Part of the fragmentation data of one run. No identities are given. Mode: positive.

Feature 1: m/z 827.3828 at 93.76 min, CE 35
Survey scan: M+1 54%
809.4869 0.049, 696.4675 0.189, 695.3550 0.521, 677.4448 0.060, 313.1856 0.049, 272.0870 0.123, 271.0690 1.000

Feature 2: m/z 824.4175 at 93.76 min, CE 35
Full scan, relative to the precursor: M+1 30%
806.4925 0.628, 805.7754 0.186, 762.7612 0.049, 749.2841 0.060, 731.5695 0.067, 703.5068 0.062, 566.3137 1.000, 556.5150 0.052, 548.3913 0.108, 514.4444 0.046, 499.4894 0.050, 491.4135 0.064, 420.3423 0.045, 388.2026 0.068

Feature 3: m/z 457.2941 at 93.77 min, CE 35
439.3593 0.231, 425.3337 1.000, 421.3484 0.059, 407.3893 0.153, 389.3883 0.040, 247.2136 0.313, 229.1012 0.247

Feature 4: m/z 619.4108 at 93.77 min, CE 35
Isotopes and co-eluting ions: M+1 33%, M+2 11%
609.7702 0.048, 601.5505 0.725, 600.7488 0.223, 583.4932 0.296, 582.6198 0.071, 572.8926 0.045, 561.4836 0.046, 559.4815 0.066, 555.3992 0.079, 489.3562 0.047, 425.2796 1.000, 419.2050 0.090, 411.4097 0.045, 409.4269 0.162

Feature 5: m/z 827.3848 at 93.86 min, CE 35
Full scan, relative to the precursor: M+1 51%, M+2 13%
696.4670 0.194, 695.3257 0.634, 677.5090 0.054, 272.1557 0.114, 271.0340 1.000

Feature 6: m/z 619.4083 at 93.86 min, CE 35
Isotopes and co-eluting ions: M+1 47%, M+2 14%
601.4886 0.622, 600.7186 0.185, 583.3262 0.119, 425.2697 1.000

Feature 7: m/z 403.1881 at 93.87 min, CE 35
385.3230 1.000, 384.3822 0.276, 375.3587 0.306, 374.3694 0.209, 361.3562 0.149, 359.2436 0.206, 357.2643 0.258, 329.1618 0.246, 283.3071 0.312, 273.1900 0.155, 271.0905 0.161, 237.2496 0.231, 153.0604 0.391, 150.8958 0.248

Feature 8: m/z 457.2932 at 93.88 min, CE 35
439.5063 0.221, 438.8780 0.111, 425.3375 1.000, 421.4026 0.078, 407.2848 0.140, 247.2075 0.356, 229.1140 0.235, 211.1387 0.098

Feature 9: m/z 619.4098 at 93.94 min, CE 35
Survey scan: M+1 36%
601.4719 0.599, 600.6926 0.138, 583.5707 0.141, 425.2499 1.000, 409.3130 0.100

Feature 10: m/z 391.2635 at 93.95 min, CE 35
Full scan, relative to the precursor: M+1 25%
373.2905 1.000, 277.1365 0.257, 275.2125 0.059

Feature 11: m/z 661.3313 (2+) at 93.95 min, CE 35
1079.5854 1.000, 1031.6227 0.312, 789.5634 0.106, 643.6315 0.312, 642.5139 0.373, 629.2358 0.127, 619.6298 0.248, 614.8696 0.574, 573.4175 0.148, 540.3730 0.410, 531.3295 0.126, 519.5180 0.118, 493.8253 0.392, 291.2602 0.118

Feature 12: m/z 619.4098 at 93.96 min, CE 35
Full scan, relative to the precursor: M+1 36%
603.4631 0.064, 602.4753 0.336, 601.4837 0.839, 587.5457 0.045, 584.3268 0.119, 583.4136 0.123, 576.3800 0.101, 561.1234 0.109, 559.5641 0.059, 457.5319 0.042, 426.4113 0.287, 425.3308 1.000, 419.3256 0.047, 409.3048 0.098

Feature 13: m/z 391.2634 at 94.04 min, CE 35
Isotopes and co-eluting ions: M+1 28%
373.2827 1.000, 277.2464 0.286, 275.1848 0.052

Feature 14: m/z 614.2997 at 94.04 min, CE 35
597.3544 0.165, 596.5242 0.821, 595.4176 1.000, 569.5189 0.153, 568.6323 0.140, 567.6610 0.234, 555.5145 0.166, 554.7032 0.248, 539.0589 0.158, 483.3436 0.248, 383.3758 0.205, 359.1709 0.150, 357.1320 0.260, 352.2238 0.288

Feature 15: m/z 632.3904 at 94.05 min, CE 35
614.5571 1.000, 613.8880 0.447, 590.8198 0.045, 573.5277 0.041, 572.4044 0.065, 491.5784 0.451, 490.9001 0.094

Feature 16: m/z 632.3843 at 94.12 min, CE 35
614.5629 1.000, 613.9334 0.325, 590.7453 0.058, 573.6356 0.062, 572.6786 0.142, 571.4880 0.042, 491.5166 0.479, 490.4572 0.081

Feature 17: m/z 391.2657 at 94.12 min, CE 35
373.3168 1.000, 363.1520 0.044, 277.1660 0.234, 275.2690 0.048

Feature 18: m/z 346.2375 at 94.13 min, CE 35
328.2705 0.052, 327.2864 0.047, 318.3939 0.134, 314.2285 0.202, 286.2216 1.000, 193.9482 0.043, 154.0763 0.044

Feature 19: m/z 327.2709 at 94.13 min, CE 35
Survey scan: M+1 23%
310.2778 0.987, 309.2402 1.000, 299.1530 0.060, 282.2449 0.059, 281.2054 0.052, 268.2574 0.402, 250.3052 0.052, 249.1614 0.102, 227.1395 0.076, 213.0908 0.104, 143.0992 0.078, 140.9645 0.050, 129.0914 0.126, 111.0152 0.057

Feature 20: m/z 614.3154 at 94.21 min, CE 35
597.5295 0.257, 596.5235 0.818, 595.4195 1.000, 567.5101 0.292, 555.5474 0.183, 554.5775 0.334, 553.5278 0.299, 381.4316 0.199, 359.1245 0.187, 358.0395 0.266, 357.1275 0.323, 352.2390 0.326, 351.1760 0.205, 334.0108 0.248

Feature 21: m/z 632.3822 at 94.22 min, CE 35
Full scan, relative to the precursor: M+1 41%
614.4728 1.000, 613.8550 0.177, 590.5935 0.043, 572.6948 0.062, 491.3810 0.495

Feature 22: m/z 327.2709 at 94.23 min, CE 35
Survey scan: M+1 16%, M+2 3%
310.2773 0.790, 309.3134 1.000, 291.2552 0.051, 282.3111 0.056, 268.1842 0.361, 250.2490 0.054, 249.1766 0.080, 227.1346 0.062, 214.2492 0.048, 213.1898 0.072, 155.0694 0.044, 142.9658 0.060, 128.9796 0.069, 110.9174 0.046

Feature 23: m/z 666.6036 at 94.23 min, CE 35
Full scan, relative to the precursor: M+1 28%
649.7849 0.411, 648.6758 1.000, 648.0613 0.760, 622.5439 0.441, 610.4200 0.258, 608.4626 0.503, 606.2034 0.535, 594.9419 0.226, 586.6901 0.178, 545.6249 0.230, 536.9437 0.266, 494.1902 0.177, 492.5143 0.385, 373.2744 0.190

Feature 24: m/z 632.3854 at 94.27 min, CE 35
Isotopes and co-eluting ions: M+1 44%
614.3941 1.000, 573.5176 0.040, 572.6071 0.047, 491.5236 0.416

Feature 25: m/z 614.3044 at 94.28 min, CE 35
597.3785 0.211, 596.5234 1.000, 595.4369 0.766, 577.3907 0.195, 569.4880 0.246, 568.3209 0.203, 567.3735 0.548, 554.6450 0.508, 553.5781 0.334, 515.4085 0.224, 358.2296 0.329, 356.7387 0.380, 352.3467 0.405, 334.2756 0.407

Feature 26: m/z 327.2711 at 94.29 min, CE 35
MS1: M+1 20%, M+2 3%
310.2700 0.880, 309.2487 1.000, 291.2379 0.062, 282.2852 0.045, 281.1756 0.056, 268.2123 0.221, 250.2679 0.076, 249.1170 0.111, 227.1515 0.072, 214.2040 0.050, 213.2079 0.092, 154.9676 0.081, 142.8863 0.080, 129.0699 0.074

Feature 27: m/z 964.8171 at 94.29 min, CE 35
946.5925 1.000, 945.6744 0.300, 919.3532 0.224, 918.2131 0.260, 905.0346 0.216, 835.6916 0.142, 834.7630 0.158, 833.2712 0.163, 831.2125 0.147, 788.7798 0.236, 787.6630 0.170, 783.4834 0.160, 610.3027 0.160, 337.1208 0.156

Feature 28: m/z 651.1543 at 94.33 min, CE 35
633.4595 0.111, 632.4731 0.087, 565.1690 0.068, 519.1257 0.611, 433.2191 0.058, 271.0579 1.000

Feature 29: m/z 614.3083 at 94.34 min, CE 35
597.4123 0.238, 596.5523 0.549, 595.5244 1.000, 578.3686 0.173, 569.2695 0.245, 568.4173 0.196, 567.5801 0.261, 359.1932 0.205, 358.2484 0.173, 357.1875 0.278, 356.0525 0.287, 352.2585 0.410, 296.2672 0.191, 277.9501 0.199

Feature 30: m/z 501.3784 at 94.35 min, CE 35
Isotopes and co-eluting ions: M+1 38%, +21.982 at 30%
483.3648 1.000, 427.4156 0.392, 409.4663 0.467, 371.1026 0.072, 353.2452 0.211

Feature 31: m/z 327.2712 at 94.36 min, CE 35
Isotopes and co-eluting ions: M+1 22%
310.3453 1.000, 309.2465 0.903, 299.2584 0.048, 292.3116 0.058, 291.2242 0.050, 282.2649 0.059, 281.2137 0.050, 268.2689 0.164, 250.2307 0.062, 249.3098 0.086, 213.0328 0.084, 155.1003 0.064, 142.9863 0.067, 129.0370 0.100

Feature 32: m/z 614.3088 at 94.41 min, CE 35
596.4984 1.000, 595.4659 0.847, 568.8942 0.235, 567.8401 0.390, 553.4380 0.240, 509.5754 0.281, 481.6589 0.214, 356.9985 0.251, 356.2491 0.249, 352.2751 0.443, 293.0762 0.316, 278.1164 0.217, 269.2107 0.258, 237.2692 0.208

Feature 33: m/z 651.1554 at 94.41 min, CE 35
633.3834 0.154, 632.4609 0.116, 565.3712 0.040, 519.1577 0.698, 433.0607 0.058, 271.1427 1.000

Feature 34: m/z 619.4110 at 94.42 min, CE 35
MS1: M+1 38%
601.5751 0.869, 600.9086 0.384, 583.5930 0.107, 561.4937 0.054, 559.5148 0.057, 425.2670 1.000, 419.4987 0.042, 409.3297 0.147

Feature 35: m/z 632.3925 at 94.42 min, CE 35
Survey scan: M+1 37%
614.6579 1.000, 614.0342 0.622, 573.6805 0.049, 572.5892 0.065, 491.4999 0.651, 411.4664 0.041

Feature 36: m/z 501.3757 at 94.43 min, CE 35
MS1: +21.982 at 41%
483.4490 1.000, 482.7154 0.204, 427.4132 0.447, 409.4591 0.573, 371.1680 0.095, 353.2992 0.219

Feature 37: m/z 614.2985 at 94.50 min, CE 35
597.2927 0.355, 596.4228 0.449, 595.4374 1.000, 586.5920 0.211, 577.5596 0.208, 567.3961 0.624, 553.4055 0.281, 547.4382 0.349, 483.3779 0.218, 358.1578 0.372, 357.1401 0.460, 356.1265 0.324, 355.2172 0.223, 278.2466 0.238

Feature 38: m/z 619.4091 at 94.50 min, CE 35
601.4854 1.000, 600.7130 0.200, 583.4630 0.061, 575.4658 0.047, 561.2303 0.048, 559.5057 0.087, 425.2700 0.818, 409.3359 0.163

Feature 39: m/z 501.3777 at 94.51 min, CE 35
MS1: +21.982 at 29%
483.4726 1.000, 427.3943 0.329, 409.4512 0.451, 371.0387 0.073, 353.2232 0.154

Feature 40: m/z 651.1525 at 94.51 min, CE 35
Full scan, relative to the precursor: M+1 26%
633.5224 0.074, 632.4464 0.082, 565.2414 0.061, 519.2565 0.539, 433.1344 0.068, 271.1424 1.000

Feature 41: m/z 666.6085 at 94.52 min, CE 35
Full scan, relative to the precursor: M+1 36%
652.4503 0.093, 649.6352 0.255, 648.5157 1.000, 630.4012 0.265, 624.5403 0.101, 622.5845 0.106, 621.5242 0.171, 608.6584 0.242, 605.3221 0.097, 599.0014 0.117, 578.4270 0.151, 564.7591 0.105, 498.4248 0.096, 383.4010 0.111

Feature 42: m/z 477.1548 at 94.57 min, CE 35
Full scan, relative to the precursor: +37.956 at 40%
459.3603 0.541, 458.5303 0.180, 449.2816 1.000, 419.5031 0.129, 393.2704 0.197, 392.2328 0.138, 315.1379 0.177, 299.2126 0.306, 287.1606 0.487, 283.1704 0.305, 215.0681 0.155, 191.0690 0.128, 173.1223 0.133, 163.0971 0.384

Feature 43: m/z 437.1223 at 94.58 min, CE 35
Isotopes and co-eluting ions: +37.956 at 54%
419.2510 0.178, 418.2727 0.074, 377.3835 0.046, 229.1307 0.060, 193.0417 1.000, 165.1313 0.541, 161.0004 0.041, 150.0346 0.040, 137.0298 0.063, 135.1134 0.041, 133.0461 0.059

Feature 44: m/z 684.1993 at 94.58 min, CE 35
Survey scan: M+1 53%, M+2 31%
666.5123 0.154, 665.4705 0.135, 623.6669 0.081, 598.5356 0.177, 597.4458 0.804, 557.3864 0.200, 463.3944 0.078, 435.2748 0.080, 429.1385 1.000, 419.2394 0.175, 355.0389 0.185, 341.0892 0.346, 281.0731 0.078, 267.1033 0.075

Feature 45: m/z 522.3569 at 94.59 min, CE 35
505.4286 0.040, 504.4669 1.000, 503.5525 0.088, 184.0569 0.296

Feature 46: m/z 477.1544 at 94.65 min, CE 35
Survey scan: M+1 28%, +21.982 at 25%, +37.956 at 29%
459.3648 0.426, 449.2257 1.000, 419.3892 0.080, 393.1051 0.204, 392.1353 0.113, 315.2511 0.176, 299.1427 0.308, 287.1431 0.509, 283.1113 0.113, 217.2051 0.097, 215.0491 0.131, 191.0338 0.221, 173.0273 0.084, 163.0601 0.496

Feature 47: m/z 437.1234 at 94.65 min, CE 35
419.3519 0.194, 418.3156 0.079, 409.2106 0.052, 405.0930 0.054, 377.3073 0.042, 229.1175 0.068, 193.0702 1.000, 165.0231 0.575, 160.9295 0.057, 137.0671 0.079, 135.0974 0.043, 133.0273 0.070

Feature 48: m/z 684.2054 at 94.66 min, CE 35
666.2628 0.101, 665.4284 0.303, 611.5913 0.108, 598.5348 0.199, 597.4810 0.728, 557.4374 0.201, 435.2132 0.120, 429.1024 1.000, 419.3137 0.134, 355.1471 0.189, 341.2067 0.594, 331.1816 0.106, 287.2314 0.150, 243.2174 0.121

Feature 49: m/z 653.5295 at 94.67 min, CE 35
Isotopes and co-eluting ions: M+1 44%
636.5218 0.042, 635.6364 1.000, 634.9739 0.184, 593.5242 0.041, 521.2780 0.088, 443.0591 0.043, 403.3210 0.057, 389.4287 0.047, 383.1988 0.040, 273.2310 0.052, 271.2081 0.069

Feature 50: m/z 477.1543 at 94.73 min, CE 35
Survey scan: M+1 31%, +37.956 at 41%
459.2812 0.419, 458.3058 0.083, 449.3739 1.000, 393.2603 0.236, 392.1535 0.155, 391.1686 0.081, 315.1108 0.183, 299.1683 0.281, 287.1999 0.588, 217.0709 0.135, 215.1062 0.109, 191.0200 0.199, 173.0535 0.081, 163.0236 0.451

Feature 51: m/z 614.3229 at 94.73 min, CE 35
597.3380 0.456, 596.4401 1.000, 595.3927 0.877, 581.5489 0.152, 578.5437 0.146, 567.5532 0.334, 553.4177 0.217, 551.3766 0.214, 484.3806 0.207, 441.2889 0.167, 369.3199 0.139, 358.1994 0.398, 357.1230 0.350, 351.2883 0.160

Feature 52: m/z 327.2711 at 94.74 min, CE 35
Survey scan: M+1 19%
310.2753 0.720, 309.2719 1.000, 299.2970 0.111, 285.2786 0.251, 284.2108 0.215, 267.2390 0.077, 249.2954 0.076, 241.2351 0.100, 228.1325 0.121, 227.1472 0.108, 213.1233 0.106, 200.1766 0.086, 199.0719 0.340, 197.9689 0.188

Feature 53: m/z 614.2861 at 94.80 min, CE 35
597.3271 0.264, 596.5110 0.693, 595.5027 1.000, 581.3791 0.166, 569.3470 0.166, 567.3438 0.182, 564.3094 0.287, 497.1963 0.205, 371.2523 0.163, 358.1438 0.453, 357.1909 0.423, 356.1023 0.173, 355.2262 0.226, 269.0967 0.169

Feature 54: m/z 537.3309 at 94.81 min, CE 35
519.3980 0.217, 518.3212 0.110, 501.1717 0.048, 479.4730 0.069, 477.4489 0.101, 391.2958 0.051, 349.3379 0.064, 311.1468 1.000, 299.3262 0.107, 297.1135 0.079, 282.3489 0.124, 267.2501 0.265, 257.2578 0.080, 182.2001 0.085

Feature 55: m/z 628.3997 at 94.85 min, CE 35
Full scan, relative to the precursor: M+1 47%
611.3859 0.164, 610.4146 0.279, 609.5677 0.311, 586.4526 0.471, 583.4801 0.111, 569.5177 0.097, 568.4047 1.000, 567.7072 0.122, 527.5493 0.086, 526.4826 0.308, 508.5912 0.224, 498.5228 0.084, 485.3706 0.105, 441.1219 0.093

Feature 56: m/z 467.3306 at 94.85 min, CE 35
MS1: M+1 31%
449.4494 1.000, 397.3459 0.303, 383.3087 0.737, 382.3334 0.403, 369.4045 0.807, 368.4218 0.533, 355.2668 0.408, 341.3310 0.413, 339.2896 0.293, 327.3692 0.275, 313.2224 0.240, 299.2328 0.212, 271.1927 0.401, 257.1348 0.391

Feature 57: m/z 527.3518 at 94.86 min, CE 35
509.4229 0.256, 508.3323 0.073, 499.5608 0.050, 485.3725 0.588, 467.4136 1.000, 429.4283 0.055, 401.4504 0.062, 397.3279 0.061, 383.4191 0.079, 369.3378 0.055, 368.2846 0.058, 365.2503 0.053, 355.3963 0.052, 257.2202 0.049

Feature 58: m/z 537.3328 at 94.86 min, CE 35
520.4500 0.050, 519.3949 0.222, 518.5242 0.071, 505.3094 0.044, 478.9647 0.048, 477.1724 0.049, 391.3372 0.051, 311.1458 1.000, 299.3185 0.120, 297.2648 0.072, 293.2264 0.052, 267.2985 0.133, 257.2794 0.043, 192.9686 0.058

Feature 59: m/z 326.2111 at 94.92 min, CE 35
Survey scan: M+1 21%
309.2601 0.520, 308.2544 0.452, 298.2950 0.179, 285.2528 0.203, 284.2110 0.664, 283.2647 0.382, 266.2208 0.165, 241.1582 0.116, 240.1187 0.205, 228.1615 0.126, 227.1002 0.239, 226.1587 0.186, 199.0862 0.304, 198.0828 1.000

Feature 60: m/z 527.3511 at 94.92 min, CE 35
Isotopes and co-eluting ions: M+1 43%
509.4433 0.158, 508.3936 0.057, 499.4113 0.070, 485.3494 0.528, 467.3782 1.000, 439.4564 0.071, 383.2982 0.102, 369.2902 0.066, 270.9827 0.055, 257.1777 0.044

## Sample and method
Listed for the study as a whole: Petroselinum crispum, blank sample
Acquired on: LTQ-FT (Thermo Fisher Scientific)
Run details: treatment: cultivation shelf grown; cultivar: Paramount; organism: Petroselinum crispum; tissue: root
Dataset: LC-MS analysis of parsley
Repository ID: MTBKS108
